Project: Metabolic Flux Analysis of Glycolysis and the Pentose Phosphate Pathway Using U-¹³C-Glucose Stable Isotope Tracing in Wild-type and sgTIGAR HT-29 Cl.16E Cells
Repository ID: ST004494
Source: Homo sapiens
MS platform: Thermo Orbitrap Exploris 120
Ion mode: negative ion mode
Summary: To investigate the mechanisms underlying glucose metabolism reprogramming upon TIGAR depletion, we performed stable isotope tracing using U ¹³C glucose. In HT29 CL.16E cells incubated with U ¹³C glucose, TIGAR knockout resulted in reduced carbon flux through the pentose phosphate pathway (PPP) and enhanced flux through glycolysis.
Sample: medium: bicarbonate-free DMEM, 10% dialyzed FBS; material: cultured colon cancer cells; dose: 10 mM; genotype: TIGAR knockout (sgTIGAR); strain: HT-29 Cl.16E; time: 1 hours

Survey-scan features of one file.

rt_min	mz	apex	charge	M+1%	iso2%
2.21	222.0303	6.6e5	1	10	47
2.21	367.1065	3.8e5	1	22	-
2.21	103.0401	3.3e5	-	-	-
2.21	203.0866	3.2e5	-	-	-
2.21	166.0784	2.5e5	-	-	-
2.21	433.1356	1.0e6	1	25	6
2.21	72.0091	9.6e5	-	-	-
2.21	148.0485	8.7e5	1	5	-
2.21	202.0788	7.0e5	1	16	-
2.21	116.9286	5.0e5	-	-	-
2.21	89.0244	3.7e5	-	-	-
2.21	493.1443	2.7e5	-	-	-
2.21	411.1411	2.6e5	-	-	-
2.21	166.0759	2.4e5	-	-	-
2.21	807.2576	2.0e5	1	38	-
2.21	391.1252	1.9e5	1	24	-
2.21	398.1569	1.8e5	-	-	-
2.21	322.0609	2.9e5	-	-	-
2.21	115.0401	2.3e5	-	-	-
2.22	306.0834	4.5e5	-	-	-
2.22	621.2001	2.3e5	1	27	-
2.22	600.1164	2.0e5	1	28	-
2.22	784.2027	2.0e5	-	-	-
2.23	85.0043	5.1e5	-	-	-
2.23	597.1418	4.1e5	1	32	-
2.23	388.0864	1.9e5	-	-	-
2.24	410.0809	4.1e5	1	17	-
2.25	130.0874	3.2e5	-	-	-
2.25	492.0841	3.0e5	1	21	-
2.25	165.0751	1.2e6	-	-	-
2.25	305.0231	2.9e5	-	-	-
2.26	201.0255	1.3e6	-	-	-
2.26	116.9286	3.6e5	-	-	-
2.26	223.0201	1.9e5	-	-	-
2.26	387.0261	1.9e5	1	10	-
2.27	165.0750	8.4e5	-	-	-
2.28	212.0904	1.1e6	-	-	-
2.30	85.0043	3.9e5	-	-	-
2.30	317.1483	6.7e5	1	18	-
2.30	116.9286	4.3e5	-	-	-
2.30	131.0844	2.5e5	-	-	-
2.31	243.0622	6.4e5	1	12	-
2.31	209.1547	5.4e5	-	-	-
2.31	288.0766	4.4e5	-	-	-
2.31	153.0306	2.1e5	-	-	-
2.31	208.0649	1.3e6	1	8	5
2.31	425.1755	2.9e5	1	29	-
2.32	272.0990	6.1e5	1	14	-
2.32	253.1445	3.5e5	-	-	-
2.32	293.1755	2.1e5	-	-	-
2.32	354.1020	1.8e5	-	-	-
2.32	141.0171	1.7e6	-	-	-
2.32	202.0788	6.9e5	1	16	-
2.32	188.0459	5.1e5	1	10	36
2.32	529.1732	5.1e5	-	-	-
2.32	600.2467	4.4e5	1	28	-
2.32	203.0866	3.1e5	-	-	-
2.32	359.1500	2.6e5	1	24	-
2.32	753.3231	2.0e5	1	37	-
2.33	436.2405	4.6e5	1	22	-
2.33	343.1724	4.3e5	1	20	-
2.33	616.2204	2.2e5	-	-	-
2.33	441.1532	1.9e5	-	-	-
2.33	246.0282	1.8e5	-	-	-
2.33	365.1669	1.0e6	1	16	-
2.33	518.2436	6.7e5	1	30	-
2.33	209.1547	6.0e5	-	-	-
2.33	112.0517	3.8e5	-	-	-
2.33	131.0844	3.4e5	-	-	-
2.33	378.1205	2.9e5	1	19	-
2.33	682.2496	2.9e5	1	29	-
2.33	313.0976	2.0e5	-	-	-
2.33	578.2522	2.0e5	1	35	-
2.33	120.0316	1.9e5	-	-	-
2.33	267.0908	1.9e5	-	-	-
2.33	496.2491	1.8e5	-	-	-
2.34	447.1701	9.0e5	1	22	-
2.34	299.1379	4.4e5	-	-	-
2.34	671.3201	1.9e5	-	-	-
2.34	532.1478	1.8e5	-	-	-
2.34	116.9286	5.7e5	-	-	-
2.34	188.0459	5.3e5	1	10	-
2.34	294.0935	3.2e5	-	-	-
2.34	377.1226	2.4e5	-	-	-
2.34	290.1609	2.5e5	1	14	-
2.34	611.1760	2.0e5	-	-	-
2.34	265.1479	1.8e5	-	-	-
2.35	209.1547	5.7e5	-	-	-
2.35	89.0244	3.8e5	-	-	-
2.35	119.9470	2.4e5	-	-	-
2.36	114.0561	3.2e5	-	-	-
2.37	178.0509	3.4e5	-	-	-
2.37	116.9286	4.2e5	-	-	-
2.37	376.0965	4.2e5	-	-	-
2.38	458.0997	3.0e5	1	17	-
2.38	540.1028	1.8e5	-	-	-
2.39	178.0509	3.4e5	-	-	-
2.39	85.0043	5.2e5	-	-	-
2.39	116.9725	1.9e5	-	-	-
2.40	119.9470	2.6e5	-	-	-
2.40	143.9915	5.4e5	-	-	-
2.40	89.0244	2.6e5	-	-	-
2.41	305.0231	3.8e5	1	12	-
2.41	203.0231	1.9e5	-	-	-
2.41	387.0262	2.5e5	1	13	-
2.42	223.0201	2.5e5	1	8	-
2.43	181.0506	2.0e5	1	13	-
2.43	214.0156	7.4e5	-	-	-
2.44	85.0043	4.2e5	-	-	-
2.44	189.9711	2.3e5	-	-	-
2.45	318.0006	2.0e5	-	-	-
2.46	216.9901	1.6e6	1	4	5
2.46	214.0156	8.9e5	1	7	5
2.46	166.0179	6.7e5	-	-	-
2.46	116.9286	3.5e5	-	-	-
2.47	189.9711	2.7e5	-	-	-
2.48	287.0142	8.3e5	-	-	-
2.48	168.0246	2.2e5	-	-	-
2.49	166.0179	8.5e5	1	7	29
2.50	285.0892	1.3e6	1	12	5
2.50	529.1731	2.6e5	-	-	-
2.51	112.0517	3.8e5	-	-	-
2.51	119.9470	3.2e5	-	-	-
2.51	343.1723	2.9e5	-	-	-
2.51	447.1701	4.0e5	1	19	-
2.51	312.0384	2.5e5	-	-	-
2.51	239.0699	2.1e5	-	-	-
2.51	294.0935	2.0e5	-	-	-
2.52	310.1133	3.9e5	1	15	-
2.52	111.0200	2.7e5	-	-	-
2.52	97.0043	2.2e5	-	-	-
2.52	242.0143	1.8e5	-	-	-
2.52	157.0367	1.2e6	1	5	-
2.52	365.1669	4.8e5	1	15	-
2.52	188.0460	4.1e5	1	9	30
2.52	253.1445	3.0e5	1	22	-
2.52	114.0309	2.8e5	-	-	-
2.52	600.2465	2.0e5	1	20	-
2.53	204.0859	1.2e6	1	6	-
2.53	215.0649	9.8e5	-	-	-
2.53	116.9286	6.0e5	-	-	-
2.53	209.1547	5.7e5	1	21	-
2.53	299.1378	2.5e5	-	-	-
2.53	293.1756	2.3e5	1	21	-
2.53	518.2436	2.3e5	-	-	-
2.53	383.1084	2.1e5	-	-	-
2.53	378.1204	2.0e5	1	19	-
2.53	201.0709	1.9e5	-	-	-
2.53	202.0788	9.0e5	-	-	-
2.53	272.0990	4.8e5	1	9	18
2.53	288.0765	3.7e5	-	-	-
2.53	131.0844	3.2e5	-	-	-
2.53	438.1622	3.0e5	-	-	-
2.53	358.0842	2.7e5	-	-	-
2.53	194.9058	2.0e5	-	-	-
2.53	116.0717	1.9e5	-	-	-
2.53	436.2406	1.8e5	-	-	-
2.54	356.1591	9.3e5	1	22	-
2.54	134.0472	2.3e5	-	-	-
2.54	116.9286	5.1e5	-	-	-
2.54	511.1576	1.8e5	1	28	-
2.55	288.0602	8.5e5	1	13	-
2.55	116.0506	4.9e5	1	12	-
2.55	261.0412	4.3e5	1	19	34
2.55	429.1543	4.2e5	1	30	-
2.55	376.0965	2.1e5	-	-	-
2.55	378.1411	2.0e5	-	-	-
2.55	225.0645	6.8e5	1	15	-
2.55	74.0247	2.1e5	-	-	-
2.56	159.0928	4.1e5	1	13	-
2.56	285.0854	1.0e6	1	17	-
2.56	160.9355	2.1e5	-	-	-
2.57	307.0676	4.8e5	-	-	-
2.58	134.8947	2.2e5	-	-	-
2.58	389.0706	1.9e5	-	-	-
2.58	143.9914	3.2e5	-	-	-
2.58	158.9391	2.0e5	-	-	-
2.58	119.9470	2.6e5	-	-	-
2.60	217.0030	1.0e6	-	-	-
2.60	145.0529	9.9e5	1	19	-
2.60	116.9286	5.6e5	-	-	-
2.60	87.0563	2.6e5	-	-	-
2.60	101.0356	2.5e5	-	-	-
2.61	125.0357	5.8e5	-	-	-
2.61	126.9050	1.8e5	-	-	-
2.61	112.0517	3.3e5	-	-	-
2.62	127.0423	1.8e5	-	-	-
2.62	146.9660	5.9e5	-	-	-
2.62	116.9286	5.1e5	-	-	-
2.62	239.0980	3.4e5	-	-	-
2.62	117.0580	2.6e5	-	-	-
2.62	397.0840	1.9e5	1	26	-
2.63	274.0714	1.2e6	1	14	33
2.63	297.0768	1.1e6	-	-	-
2.63	125.0357	1.0e6	-	-	-
2.63	315.0810	7.0e5	1	12	-
2.63	143.9914	3.7e5	-	-	-
2.63	302.0936	2.8e5	1	31	-
2.63	318.0555	2.3e5	-	-	-
2.63	112.9856	3.4e5	-	-	-
2.63	127.0424	2.5e5	1	18	-
2.63	173.0568	2.1e5	-	-	-
2.64	87.0564	6.3e5	-	-	-
2.64	101.0356	4.5e5	-	-	-
2.64	97.0407	2.1e5	-	-	-
2.64	299.0838	1.9e5	-	-	-
2.64	301.0903	1.9e6	-	-	-
2.64	115.0513	1.6e6	1	7	19
2.64	270.0579	6.8e5	1	12	40
2.64	366.0975	3.9e5	-	-	-
2.64	84.0091	3.7e5	-	-	-
2.64	357.0615	2.0e5	1	26	-
2.65	236.0881	2.1e5	-	-	-
2.65	72.9931	2.0e5	-	-	-
2.65	298.0775	2.0e5	-	-	-
2.65	142.0203	1.8e5	-	-	-
2.65	85.0043	5.0e5	-	-	-
2.66	217.0030	1.2e6	1	9	-
2.66	125.0357	9.1e5	-	-	-
2.66	168.9894	3.6e5	-	-	-
2.67	222.0983	8.3e5	1	12	-
2.67	305.0231	5.1e5	1	10	-
2.67	285.0940	2.5e5	1	13	-
2.68	143.9915	4.0e5	-	-	-
2.68	283.0286	2.3e5	-	-	-
2.68	217.0030	1.2e6	-	-	-
2.68	222.0983	1.0e6	1	9	-
2.68	143.9915	3.2e5	-	-	-
2.68	387.0261	3.2e5	-	-	-
2.68	116.9725	2.7e5	-	-	-
2.68	106.9809	2.6e5	-	-	-
2.69	201.0255	1.5e6	1	8	-
2.69	258.0750	7.3e5	1	9	36
2.69	263.0972	3.3e5	1	19	-
2.69	281.1078	1.9e6	1	14	5
2.70	217.1095	6.1e5	1	13	-
2.70	223.0200	3.2e5	-	-	-
2.71	116.9286	3.9e5	-	-	-
2.71	235.9737	3.7e5	-	-	-
2.71	233.0862	2.6e5	1	15	-
2.71	236.9799	2.4e5	-	-	-
2.72	134.8947	2.3e5	-	-	-
2.72	116.9725	2.0e5	-	-	-
2.72	116.9286	4.5e5	-	-	-
2.73	85.0043	3.8e5	-	-	-
2.73	134.8947	2.3e5	-	-	-
2.74	230.0468	1.5e6	-	-	-
2.74	128.0354	9.7e5	1	7	2
2.74	116.9286	4.6e5	-	-	-
2.74	242.0646	1.9e5	-	-	-
2.76	319.0768	9.5e5	1	11	10
2.76	217.0030	9.4e5	-	-	-
2.76	312.0500	2.1e5	-	-	-
2.76	100.0404	2.0e5	-	-	-
2.76	290.0554	1.8e5	-	-	-
2.76	230.0468	1.8e6	1	8	4
2.76	233.0214	1.6e6	1	6	-
2.76	394.0529	2.9e5	-	-	-
2.76	206.0024	4.6e5	-	-	-
2.76	476.0561	2.3e5	-	-	-
2.76	207.9995	1.8e5	-	-	-
2.77	151.0612	4.1e5	1	7	-
2.77	88.0404	2.5e5	-	-	-
2.78	80.9168	1.8e5	-	-	-
2.79	174.0019	3.2e5	-	-	-
2.80	260.0574	4.6e5	1	8	-
2.80	174.9570	2.5e5	-	-	-
2.80	188.0452	8.9e5	-	-	-
2.80	171.9469	8.2e5	-	-	-
2.81	78.9189	1.5e6	-	-	-
2.81	207.0582	3.6e5	-	-	-
2.81	163.8964	3.2e5	-	-	-
2.81	209.1547	2.6e5	-	-	-
2.82	146.9831	2.9e5	-	-	-
2.82	165.8944	4.4e5	-	-	-
2.82	192.0588	2.4e5	-	-	-
2.82	395.0548	1.8e5	-	-	-
2.83	115.0207	1.1e6	-	-	-
2.83	243.9681	6.4e5	-	-	-
2.83	173.9626	4.4e5	-	-	-
2.83	246.9782	3.8e5	-	-	-
2.83	247.0136	2.3e5	-	-	-
2.83	220.1102	2.0e5	-	-	-
2.83	192.0657	8.3e5	-	-	-
2.83	201.0710	5.1e5	1	20	-
2.83	112.0517	3.6e5	-	-	-
2.83	163.8965	3.5e5	-	-	-
2.83	203.0822	3.3e5	-	-	-
2.84	146.0823	1.7e6	1	10	-
2.84	298.0296	6.8e5	-	-	-
2.84	164.0717	4.6e5	-	-	-
2.84	177.0121	3.2e5	-	-	-
2.84	300.1065	6.4e5	-	-	-
2.84	300.0275	5.4e5	-	-	-
2.84	315.1246	5.0e5	-	-	-
2.84	226.0892	4.5e5	-	-	-
2.84	281.0991	4.0e5	-	-	-
2.84	118.0308	2.7e5	-	-	-
2.84	94.0387	2.7e5	-	-	-
2.84	320.0115	2.2e5	-	-	-
2.84	219.1006	2.1e5	-	-	-
2.84	322.0885	2.1e5	-	-	-
2.85	437.2140	1.8e6	1	21	-
2.85	316.1209	1.6e6	1	14	-
2.85	203.0866	1.1e6	-	-	-
2.85	459.1961	1.1e6	1	18	-
2.85	318.0286	8.9e5	-	-	-
2.85	87.0088	8.4e5	-	-	-
2.85	333.1272	7.4e5	-	-	-
2.85	319.1310	5.2e5	-	-	-
2.85	276.0620	5.1e5	-	-	-
2.85	224.0223	4.5e5	-	-	-
2.85	114.0244	3.3e5	-	-	-
2.85	346.0909	2.8e5	-	-	-
2.85	120.0316	2.4e5	-	-	-
2.85	278.0591	2.3e5	-	-	-
2.85	442.1307	3.1e5	-	-	-
2.85	192.0562	2.9e5	-	-	-
2.85	412.1201	2.9e5	-	-	-
2.85	244.0998	2.3e5	-	-	-
2.85	318.1346	1.8e5	-	-	-
2.85	71.0139	8.7e5	-	-	-
2.85	221.0123	8.2e5	-	-	-
2.85	445.1406	2.2e5	-	-	-
2.86	146.0823	1.4e6	-	-	-
2.86	74.0239	2.1e5	-	-	-
2.86	168.9894	3.4e5	-	-	-
2.86	173.9626	3.3e5	-	-	-
2.86	278.0770	2.4e5	-	-	-
2.86	99.9258	2.1e5	-	-	-
2.87	174.0020	8.4e5	-	-	-
2.87	130.0510	5.4e5	-	-	-
2.87	187.0487	3.6e5	-	-	-
2.87	280.0837	3.6e5	-	-	-
2.87	91.0505	2.3e5	-	-	-
2.88	119.9470	3.5e5	-	-	-
2.88	169.0619	6.1e5	-	-	-
2.88	276.0773	4.4e5	1	10	-
2.88	174.9570	2.2e5	-	-	-
2.89	277.0736	1.4e6	-	-	-
2.89	130.0510	4.3e5	-	-	-
2.89	174.0375	2.4e5	-	-	-
2.89	254.0395	7.9e5	1	11	-
2.90	179.0561	1.1e6	-	-	-
2.90	171.0275	8.8e5	-	-	-
2.90	281.0755	3.3e5	-	-	-
2.90	169.0619	9.1e5	1	9	-
2.90	171.0149	3.0e5	-	-	-
2.90	251.0649	1.9e5	-	-	-
2.90	126.9050	2.0e5	-	-	-
2.92	116.9286	4.7e5	-	-	-
2.92	335.0337	1.8e5	-	-	-
2.92	186.0456	7.8e5	-	-	-
2.93	90.0279	6.5e5	-	-	-
2.93	124.9914	2.7e5	-	-	-
2.94	85.0043	4.2e5	-	-	-
2.94	71.0139	6.9e5	-	-	-
2.95	179.0561	1.8e6	1	7	1
2.95	73.0295	3.3e5	-	-	-
2.95	103.0401	2.9e5	-	-	-
2.95	85.0295	2.3e5	-	-	-
2.95	101.0244	2.2e5	-	-	-
2.95	143.9915	4.6e5	-	-	-
2.95	161.0455	2.5e5	-	-	-
2.95	373.1255	2.2e5	1	11	-
2.95	157.0619	2.0e5	-	-	-
2.96	366.1089	6.9e5	1	15	51
2.97	112.0517	3.2e5	1	9	-
2.97	187.0419	4.9e5	-	-	-
2.97	113.0245	4.1e5	-	-	-
2.98	143.9915	5.6e5	-	-	-
2.98	305.0231	5.0e5	1	10	-
2.98	116.9286	4.6e5	-	-	-
2.98	387.0261	3.5e5	-	-	-
2.99	217.0030	1.1e6	-	-	-
2.99	469.0293	2.0e5	-	-	-
3.00	85.0043	4.1e5	-	-	-
3.00	223.0200	3.3e5	-	-	-
3.01	116.9725	3.1e5	-	-	-
3.03	283.0288	2.2e5	-	-	-
3.04	74.0248	1.8e5	-	-	-
3.06	198.0748	1.4e6	-	-	-
3.06	117.0751	6.7e5	-	-	-
3.07	112.0517	3.0e5	-	-	-
3.07	139.9845	2.4e5	-	-	-
3.07	201.0255	1.7e6	-	-	-
3.07	158.9391	2.3e5	-	-	-
3.07	134.0472	2.1e5	-	-	-
3.08	144.0666	2.8e5	-	-	-
3.08	160.0615	4.9e5	1	6	-
3.08	258.0833	4.7e5	1	6	14
3.08	174.0303	3.2e5	1	12	-
3.08	444.0840	3.0e5	1	16	-
3.08	274.0609	2.4e5	-	-	-
3.08	280.0779	2.2e5	1	13	-
3.08	337.1358	1.8e5	-	-	-
3.09	209.1547	4.4e5	1	15	-
3.09	74.0248	3.9e5	-	-	-
3.09	340.0863	1.9e5	1	19	16
3.09	116.9285	5.3e5	-	-	-
